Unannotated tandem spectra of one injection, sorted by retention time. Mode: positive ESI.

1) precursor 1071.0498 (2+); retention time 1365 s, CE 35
BEGIN PEAKS
1040.6571 (100.0)
578.3944 (78.1)
579.3951 (65.9)
416.3824 (57.9)
989.6597 (56.1)
1562.5463 (38.7)
842.2123 (33.9)
1724.6638 (32.8)
812.4432 (31.9)
417.4283 (31.6)
1004.4960 (28.9)
959.3622 (23.2)
580.4609 (22.9)
1502.6583 (20.3)
1561.6112 (19.4)
1501.7507 (18.7)
923.3018 (18.3)
811.6921 (15.7)
1664.4471 (15.6)
1723.6852 (14.9)
988.9954 (14.6)
893.4048 (14.2)
END PEAKS

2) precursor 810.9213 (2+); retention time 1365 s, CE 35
BEGIN PEAKS
736.5493 (100.0)
680.0368 (51.9)
787.8360 (15.4)
737.4301 (15.3)
1164.5305 (14.9)
722.5555 (13.3)
1165.5498 (9.6)
1065.5273 (8.4)
666.4537 (7.9)
788.6603 (7.3)
665.8005 (7.0)
1221.5396 (5.9)
793.3771 (5.7)
680.9908 (5.5)
727.6143 (5.4)
994.4526 (4.6)
1066.4775 (4.2)
1222.4586 (4.1)
794.1054 (3.1)
792.7669 (3.0)
308.2618 (2.9)
995.4123 (2.9)
END PEAKS

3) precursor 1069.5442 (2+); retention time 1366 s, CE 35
BEGIN PEAKS
578.4332 (100.0)
1039.8416 (95.6)
416.3762 (55.5)
988.8665 (49.5)
1561.6847 (40.4)
811.8561 (38.2)
579.4998 (36.3)
1560.5339 (34.2)
958.7826 (33.1)
1500.4948 (29.9)
1501.5016 (29.3)
1003.8322 (25.2)
1722.8274 (25.0)
1723.7181 (24.5)
841.6593 (18.9)
973.8442 (16.4)
923.1177 (16.3)
417.4434 (15.9)
1663.5848 (14.6)
1044.4541 (14.2)
892.9994 (13.4)
882.4340 (11.5)
END PEAKS

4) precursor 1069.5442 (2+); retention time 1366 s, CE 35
BEGIN PEAKS
578.4148 (100.0)
1039.3921 (73.2)
416.4838 (52.9)
1560.5431 (50.5)
1722.4552 (39.6)
1500.5347 (39.3)
988.5304 (33.5)
811.4778 (27.9)
1003.3928 (26.5)
1662.5258 (19.6)
958.4832 (17.2)
922.4934 (16.7)
841.4010 (14.7)
1044.3972 (14.3)
1206.6892 (10.8)
973.4468 (9.8)
560.5636 (9.6)
398.3456 (9.2)
1428.4258 (8.7)
882.3710 (8.3)
892.6351 (7.9)
1104.4382 (7.7)
END PEAKS

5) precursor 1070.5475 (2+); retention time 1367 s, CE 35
BEGIN PEAKS
1040.0833 (100.0)
578.4182 (93.2)
416.4151 (66.9)
989.1583 (61.9)
579.4277 (46.5)
1561.4845 (42.7)
1501.5435 (31.8)
1003.9144 (28.1)
1723.5505 (28.0)
811.6914 (24.1)
417.4301 (24.0)
1560.4860 (20.3)
1663.5939 (19.3)
922.9097 (19.2)
1562.5524 (18.7)
958.9799 (18.7)
1724.6555 (14.6)
841.8615 (14.1)
892.9930 (13.8)
1502.6171 (13.5)
1500.5602 (13.5)
1004.5513 (12.5)
END PEAKS

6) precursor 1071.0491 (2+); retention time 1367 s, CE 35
BEGIN PEAKS
1040.5641 (100.0)
578.3981 (67.8)
579.4191 (61.7)
416.3940 (56.9)
989.6222 (46.7)
1562.5096 (43.8)
1502.5377 (29.2)
812.5027 (26.0)
1724.5997 (26.0)
417.4071 (25.6)
959.3776 (24.4)
1561.5240 (24.0)
1004.2720 (23.2)
842.3802 (23.1)
923.6224 (22.9)
1501.5330 (21.5)
580.4539 (20.0)
1664.3977 (19.9)
1723.7423 (16.3)
1005.0317 (12.5)
841.7607 (11.8)
731.2482 (11.7)
END PEAKS

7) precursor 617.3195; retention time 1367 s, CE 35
BEGIN PEAKS
599.2681 (100.0)
535.4308 (40.9)
435.3847 (38.7)
320.9427 (34.6)
443.1766 (32.8)
416.1682 (32.1)
455.0845 (29.8)
573.5875 (23.5)
524.9288 (23.2)
558.8085 (23.0)
441.2450 (21.6)
417.3316 (21.6)
552.2010 (21.5)
560.5356 (21.4)
463.6570 (21.2)
320.2903 (21.0)
331.3689 (20.5)
319.2247 (19.6)
470.4529 (19.3)
230.8808 (19.0)
306.9773 (18.6)
526.4595 (18.5)
END PEAKS

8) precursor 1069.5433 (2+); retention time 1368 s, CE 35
BEGIN PEAKS
1039.7974 (100.0)
578.4502 (98.9)
416.3881 (69.7)
841.6957 (39.4)
1003.8127 (34.6)
579.4257 (34.3)
1560.4911 (32.5)
1500.5847 (32.0)
989.1284 (29.0)
958.7147 (28.4)
1561.5895 (27.6)
811.6016 (27.4)
1501.5497 (27.1)
988.4575 (23.8)
922.6727 (20.1)
1722.5250 (17.3)
1723.6335 (16.8)
1044.5303 (16.7)
1662.4686 (16.3)
892.7697 (14.3)
417.4214 (13.9)
973.6542 (12.6)
END PEAKS

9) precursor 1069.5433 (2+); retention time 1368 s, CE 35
BEGIN PEAKS
578.5194 (100.0)
1039.3971 (57.8)
416.4305 (52.3)
1500.5043 (33.4)
1560.5419 (33.3)
988.4729 (33.0)
1722.5121 (29.2)
1003.4254 (26.7)
811.4504 (22.4)
958.4882 (16.0)
841.5179 (15.1)
1662.5204 (13.2)
1044.4036 (12.3)
922.4014 (10.4)
1266.4633 (9.6)
730.5128 (9.0)
760.3594 (8.9)
892.5255 (8.5)
398.5009 (8.2)
560.6003 (7.1)
882.3866 (7.0)
1681.8129 (6.9)
END PEAKS

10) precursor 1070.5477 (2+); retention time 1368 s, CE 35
BEGIN PEAKS
1040.1582 (100.0)
578.4275 (76.0)
416.4626 (43.9)
989.1011 (43.5)
579.4587 (37.8)
959.0608 (30.1)
1003.9048 (28.8)
811.9385 (28.0)
1723.5311 (25.9)
1561.5441 (25.0)
841.8314 (20.9)
1501.4901 (19.9)
417.4497 (17.1)
1560.5697 (16.8)
922.8876 (14.7)
1663.5321 (14.4)
1562.5284 (9.7)
1044.5646 (9.6)
760.8805 (9.5)
1045.4384 (9.4)
1502.4039 (9.4)
1722.5574 (9.0)
END PEAKS

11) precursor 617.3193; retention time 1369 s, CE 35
BEGIN PEAKS
598.8632 (100.0)
557.1697 (33.6)
510.3178 (31.3)
581.3832 (29.0)
455.1738 (28.4)
527.3758 (27.0)
321.0550 (25.6)
573.8028 (24.6)
599.5106 (22.4)
435.0034 (21.7)
605.6605 (21.2)
461.3450 (19.2)
399.1133 (18.5)
578.4212 (16.2)
489.2413 (14.2)
403.0031 (14.0)
607.8208 (12.7)
441.3047 (12.2)
308.1583 (11.9)
405.3441 (11.8)
471.2739 (11.6)
351.4031 (11.6)
END PEAKS

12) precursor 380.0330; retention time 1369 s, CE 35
BEGIN PEAKS
311.9826 (100.0)
END PEAKS

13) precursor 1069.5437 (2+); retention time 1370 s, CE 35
BEGIN PEAKS
578.4040 (100.0)
1039.4570 (67.8)
416.4490 (53.2)
1560.5624 (46.1)
988.4252 (42.8)
1500.5519 (35.3)
1722.4596 (32.2)
841.4940 (31.0)
811.3220 (28.0)
1003.5222 (23.4)
922.4775 (22.6)
958.3561 (20.8)
1662.4181 (16.4)
1044.4795 (12.9)
1206.4413 (10.9)
760.4841 (9.9)
1266.3811 (9.3)
892.5447 (9.1)
973.3616 (8.7)
882.4552 (7.7)
560.4492 (7.6)
730.4984 (7.2)
END PEAKS

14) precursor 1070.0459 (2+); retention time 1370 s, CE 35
BEGIN PEAKS
578.4675 (100.0)
1040.1041 (56.7)
416.4865 (47.4)
1560.4773 (38.2)
1003.7878 (37.1)
579.4159 (32.1)
988.3776 (31.3)
922.7250 (30.9)
1039.4445 (28.2)
811.4072 (22.0)
841.4082 (21.9)
1722.5067 (21.7)
989.0975 (21.7)
1500.4906 (21.0)
1561.4547 (20.4)
417.4472 (15.1)
1723.4767 (14.8)
842.0851 (14.6)
812.0253 (14.2)
1662.5585 (13.2)
1501.5167 (13.2)
958.4022 (12.0)
END PEAKS

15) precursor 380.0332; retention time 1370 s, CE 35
BEGIN PEAKS
312.0095 (100.0)
END PEAKS

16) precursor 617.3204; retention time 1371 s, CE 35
BEGIN PEAKS
599.1573 (100.0)
607.8630 (41.7)
535.8633 (39.0)
527.4518 (26.2)
291.1455 (25.3)
399.2736 (19.7)
535.1115 (19.0)
432.0816 (16.3)
510.8129 (16.1)
549.2258 (15.8)
469.9485 (15.7)
464.2409 (14.6)
516.8300 (13.4)
455.1932 (13.2)
488.3621 (12.4)
354.2308 (11.0)
589.2026 (10.7)
585.1353 (10.7)
309.3760 (10.4)
445.7470 (10.1)
274.2970 (9.2)
544.0302 (8.9)
END PEAKS

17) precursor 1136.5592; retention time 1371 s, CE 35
BEGIN PEAKS
1076.4258 (100.0)
1118.4445 (8.4)
458.3623 (6.4)
944.3818 (2.4)
620.4941 (2.1)
END PEAKS

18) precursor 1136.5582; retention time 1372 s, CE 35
BEGIN PEAKS
1076.4261 (100.0)
1118.4602 (8.8)
458.3113 (6.8)
944.4565 (2.3)
620.4283 (2.0)
END PEAKS

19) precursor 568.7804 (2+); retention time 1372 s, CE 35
BEGIN PEAKS
495.1635 (100.0)
550.2081 (83.6)
548.0457 (65.0)
537.3167 (35.8)
438.7166 (34.7)
559.2294 (33.2)
504.5545 (29.6)
531.6238 (26.5)
522.4150 (22.5)
495.8838 (22.2)
519.7944 (19.8)
435.0641 (19.6)
324.4240 (19.0)
609.1118 (18.4)
503.9528 (18.3)
493.4297 (16.5)
312.5219 (16.1)
559.8603 (15.0)
422.3607 (14.1)
478.3690 (14.0)
540.4586 (13.6)
527.4749 (13.6)
END PEAKS

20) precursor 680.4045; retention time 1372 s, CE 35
BEGIN PEAKS
620.3680 (100.0)
606.2047 (7.9)
591.3731 (4.2)
662.4493 (3.8)
435.2841 (2.8)
507.3091 (2.7)
519.3323 (2.4)
END PEAKS

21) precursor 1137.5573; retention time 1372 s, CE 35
BEGIN PEAKS
1077.4713 (100.0)
1076.6072 (45.8)
1119.5070 (11.3)
458.3978 (5.5)
459.5009 (2.9)
1118.3729 (2.0)
END PEAKS

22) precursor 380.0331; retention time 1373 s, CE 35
BEGIN PEAKS
311.9329 (100.0)
END PEAKS

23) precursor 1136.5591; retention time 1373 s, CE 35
BEGIN PEAKS
1076.4146 (100.0)
1118.4640 (8.2)
458.3990 (5.9)
620.3802 (3.3)
944.4211 (2.6)
END PEAKS

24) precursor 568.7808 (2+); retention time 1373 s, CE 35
BEGIN PEAKS
509.4323 (100.0)
461.3886 (85.3)
497.5787 (78.7)
615.5157 (61.3)
551.4019 (60.5)
472.4183 (57.7)
495.3314 (56.5)
550.3612 (47.9)
348.9769 (47.5)
310.0641 (47.1)
552.0151 (44.5)
549.6880 (41.4)
676.7117 (40.4)
464.4036 (40.0)
484.8073 (34.4)
190.2752 (33.7)
429.5532 (33.3)
548.4307 (32.1)
504.8153 (31.0)
541.0948 (30.2)
370.9955 (29.9)
553.4273 (29.6)
END PEAKS

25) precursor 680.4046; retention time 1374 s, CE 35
BEGIN PEAKS
620.4086 (100.0)
606.2418 (7.5)
591.2263 (4.2)
662.4753 (3.9)
519.2018 (2.8)
507.2350 (2.7)
435.2453 (2.4)
END PEAKS

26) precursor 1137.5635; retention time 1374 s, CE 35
BEGIN PEAKS
1077.4600 (100.0)
1076.5405 (21.8)
1119.3711 (9.5)
458.3495 (4.2)
459.4235 (3.4)
END PEAKS

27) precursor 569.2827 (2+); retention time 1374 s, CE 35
BEGIN PEAKS
548.1556 (100.0)
522.7995 (62.8)
551.0516 (60.1)
541.4547 (54.6)
474.2869 (39.9)
495.2603 (29.9)
407.2487 (29.6)
335.4899 (25.9)
408.5586 (24.8)
801.2939 (22.8)
505.4645 (22.6)
560.0264 (22.6)
974.4539 (22.1)
525.2127 (19.3)
511.5398 (19.0)
552.2535 (13.3)
435.4963 (12.8)
446.4750 (12.4)
367.2111 (12.3)
560.7497 (11.4)
341.3632 (11.1)
343.3953 (10.8)
END PEAKS

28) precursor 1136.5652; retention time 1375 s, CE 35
BEGIN PEAKS
1076.3574 (100.0)
1118.5122 (8.8)
458.3303 (5.4)
620.4093 (2.3)
944.5032 (2.3)
END PEAKS

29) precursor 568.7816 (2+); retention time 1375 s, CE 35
BEGIN PEAKS
495.8777 (100.0)
301.5014 (52.7)
864.2200 (34.2)
257.2089 (32.8)
367.1880 (31.5)
439.2448 (31.1)
270.7788 (30.3)
522.8940 (26.6)
413.2841 (24.9)
550.3222 (24.9)
928.6187 (22.9)
526.2112 (22.8)
292.1420 (18.0)
533.1485 (16.0)
504.1108 (14.9)
231.3160 (12.7)
532.2191 (12.7)
453.1280 (12.6)
226.2363 (10.8)
509.1130 (8.3)
END PEAKS

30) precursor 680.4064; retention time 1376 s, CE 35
BEGIN PEAKS
620.3964 (100.0)
606.2795 (6.5)
591.1799 (4.9)
662.2696 (4.0)
507.2753 (3.0)
519.3381 (2.6)
435.2357 (2.1)
END PEAKS

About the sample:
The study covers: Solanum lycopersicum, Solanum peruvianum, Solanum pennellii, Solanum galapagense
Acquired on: LTQ-FT (Thermo Fisher Scientific)
Sample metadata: cultivar: LA3858; tissue: fruit; organism: Solanum peruvianum
Title: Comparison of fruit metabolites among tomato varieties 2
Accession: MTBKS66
